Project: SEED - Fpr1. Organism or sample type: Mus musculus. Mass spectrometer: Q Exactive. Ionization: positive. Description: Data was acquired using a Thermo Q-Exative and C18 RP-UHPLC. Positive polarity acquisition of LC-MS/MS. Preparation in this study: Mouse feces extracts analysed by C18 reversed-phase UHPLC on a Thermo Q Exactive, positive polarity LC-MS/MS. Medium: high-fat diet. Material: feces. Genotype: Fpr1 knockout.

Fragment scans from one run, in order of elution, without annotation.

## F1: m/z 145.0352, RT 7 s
56.965 32
62.929 33
84.960 999
85.963 25
86.956 13
97.008 44
100.112 16
102.970 230
103.955 19
118.967 16
120.981 86
121.966 171
122.019 590
126.972 10

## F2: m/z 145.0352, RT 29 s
56.965 34
62.929 17
72.081 118
84.960 999
85.963 23
97.008 62
102.970 237
104.009 18
112.112 36
120.981 85
121.966 107
122.019 783
123.023 13
129.139 18

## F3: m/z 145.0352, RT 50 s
56.965 27
62.930 17
72.081 34
84.960 999
85.963 25
86.097 19
86.956 15
97.008 45
102.970 202
103.956 13
118.065 12
120.981 86
121.966 124
122.019 704

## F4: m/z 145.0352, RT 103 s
56.965 31
62.930 28
72.081 11
78.997 13
84.960 999
85.963 25
86.956 13
97.008 51
102.970 215
103.956 14
104.008 15
120.981 89
121.966 146
122.019 757

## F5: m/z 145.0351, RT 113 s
56.965 40
62.929 35
72.081 14
84.960 999
85.963 22
86.956 12
97.008 64
102.970 233
103.955 22
104.009 18
120.981 81
121.966 177
122.019 883
123.023 15

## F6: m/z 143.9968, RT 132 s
56.965 61
62.929 14
70.013 66
79.018 438
84.960 999
88.023 231
97.008 36
102.970 218
120.024 77
120.981 88
121.966 94
122.019 258
143.997 17

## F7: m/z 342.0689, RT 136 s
243.075 196
246.044 350
247.052 43
258.044 294
263.044 43
264.055 220
276.056 71
279.023 145
291.024 245
294.046 580
306.047 999
307.049 111
312.058 63
324.058 79

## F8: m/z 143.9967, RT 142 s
56.965 76
62.929 18
70.013 106
79.018 649
84.960 999
88.023 317
97.008 49
97.028 14
102.970 224
120.024 105
120.981 85
121.966 124
122.019 305
143.997 14

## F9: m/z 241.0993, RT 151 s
67.055 100
127.012 999
128.016 138
154.023 89
165.028 161
167.007 40
181.059 625
182.063 152
191.044 86
209.054 595
210.057 156
222.086 658
223.089 173
241.100 321

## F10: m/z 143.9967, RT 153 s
56.965 98
62.929 20
70.013 138
79.018 899
84.960 999
88.023 460
97.008 42
97.028 18
102.970 212
120.024 104
120.981 92
121.966 142
122.019 343
143.997 14

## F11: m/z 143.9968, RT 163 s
56.965 114
62.929 16
70.013 196
79.018 999
81.014 19
84.960 709
88.023 498
97.008 38
97.028 16
102.970 143
120.024 82
120.981 60
121.966 125
122.019 256

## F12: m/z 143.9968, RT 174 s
56.965 105
62.929 16
70.013 180
79.018 999
81.014 12
84.960 577
88.023 520
97.008 30
97.028 19
102.970 119
120.024 65
120.981 47
121.966 129
122.019 217

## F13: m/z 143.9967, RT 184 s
56.965 98
62.929 15
70.013 172
79.018 999
81.014 15
84.960 447
88.023 472
97.008 28
97.028 19
102.970 94
120.024 53
120.981 39
121.966 120
122.019 199

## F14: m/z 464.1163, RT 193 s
187.072 59
228.173 63
244.265 56
254.070 122
272.835 61
341.116 77
359.128 999
360.131 72
377.139 327
389.664 69

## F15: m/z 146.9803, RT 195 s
64.928 158
69.034 121
72.081 46
83.013 46
84.960 89
88.953 46
97.008 63
105.954 102
121.966 21
122.019 101
123.023 42
123.964 999
124.015 380
142.026 55

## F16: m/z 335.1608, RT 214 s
81.070 34
119.086 38
148.076 300
166.086 781
207.112 46
229.133 74
241.095 40
257.128 999
258.132 41
273.160 46
285.121 72
299.199 145
303.133 441
335.158 41

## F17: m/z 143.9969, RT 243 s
56.965 90
62.929 16
70.013 169
79.018 999
81.014 11
84.960 141
85.018 11
88.023 460
97.028 15
102.970 29
120.024 15
120.981 12
121.966 93
122.019 81

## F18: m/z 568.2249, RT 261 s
393.210 307
394.210 31
411.220 719
412.227 128
429.231 578
430.236 38
447.242 455
448.247 69
487.303 74
491.179 41
509.186 179
527.198 999
528.203 163
545.208 217

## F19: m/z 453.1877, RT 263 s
53.992 62
55.999 54
61.086 53
69.071 55
95.086 94
109.101 61
294.279 67
399.326 73
400.106 67
453.190 999

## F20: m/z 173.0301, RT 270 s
72.081 29
87.044 155
90.903 30
99.003 99
107.950 31
122.019 634
125.961 26
130.039 70
130.966 42
131.930 42
132.004 221
148.977 93
149.940 90
150.014 999

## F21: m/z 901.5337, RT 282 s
111.099 36
411.220 45
429.233 265
447.241 653
448.248 58
465.252 999
466.255 73
483.257 70
493.248 49
511.254 57
585.248 36
726.252 40
867.067 39
884.012 44

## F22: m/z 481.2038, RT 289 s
317.178 388
318.181 40
335.189 999
336.192 108
353.200 263
354.203 21
358.206 32

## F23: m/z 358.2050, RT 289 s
56.965 38
99.960 22
109.101 34
260.133 30
317.179 534
318.181 48
335.189 999
336.193 59
353.201 155
358.204 41

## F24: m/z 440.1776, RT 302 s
95.085 40
148.915 24
317.178 428
330.017 28
335.189 999
336.194 106
353.198 177
368.267 36
386.278 114
405.760 25
413.771 26

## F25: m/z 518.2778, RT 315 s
353.971 28
365.247 33
395.227 114
413.237 552
414.240 51
431.247 999
432.249 138
449.257 699
450.260 135
467.268 722
468.270 113
477.255 132
495.263 401
506.242 31

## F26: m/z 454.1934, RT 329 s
119.922 69
317.180 126
335.189 499
349.208 76
353.197 98
367.215 999
368.222 67
413.266 705

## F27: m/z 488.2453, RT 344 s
96.922 31
335.146 36
407.166 42
409.183 161
410.195 50
411.198 999
412.202 159
427.194 123
428.206 32
429.209 776
430.211 123
447.220 149
452.223 30
465.230 31

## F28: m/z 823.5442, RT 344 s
357.278 11
395.224 28
413.236 190
414.240 12
431.254 999
432.258 109
449.258 432
450.260 36
467.268 53
485.302 13
627.395 28
627.893 15
823.540 15

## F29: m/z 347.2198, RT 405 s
80.948 408
90.977 113
148.902 58
283.157 87
347.219 999

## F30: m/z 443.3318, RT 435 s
59.050 46
59.926 38
76.922 41
90.977 236
108.039 48
165.091 210
179.069 54
429.760 52
443.338 999
